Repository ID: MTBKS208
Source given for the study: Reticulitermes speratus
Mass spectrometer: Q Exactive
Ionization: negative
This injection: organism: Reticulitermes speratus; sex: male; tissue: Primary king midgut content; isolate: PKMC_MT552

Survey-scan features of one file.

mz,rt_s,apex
348.8939,1029,1.5e4
272.8834,1029,1.4e4
379.2342,1031,4.0e4
539.8237,1031,2.7e4
476.8303,1031,2.2e4
307.8903,1031,1.7e4
538.8008,1031,1.7e4
378.9075,1033,1.8e4
356.9217,1036,2.2e4
511.8175,1040,2.1e4
469.8644,1040,1.5e4
608.8101,1042,2.0e4
525.7721,1042,1.9e4
319.9055,1042,1.9e4
439.8149,1042,1.5e4
508.8745,1044,2.4e4
588.7642,1044,1.5e4
361.9708,1044,1.5e4
257.9132,1044,1.5e4
492.8206,1045,4.5e4
424.8328,1045,4.4e4
297.8273,1045,4.3e4
453.7866,1045,3.9e4
308.8640,1045,3.2e4
464.8218,1045,3.1e4
550.7775,1045,2.7e4
248.8873,1045,2.4e4
438.8566,1045,2.2e4
321.8721,1045,2.1e4
470.8380,1045,2.0e4
391.8173,1045,2.0e4
470.8543,1045,2.0e4
519.8304,1045,1.8e4
464.8378,1045,1.8e4
337.8768,1045,1.7e4
582.7463,1045,1.6e4
396.8379,1046,4.1e4
328.8276,1046,4.0e4
426.8377,1046,3.6e4
602.7916,1046,3.6e4
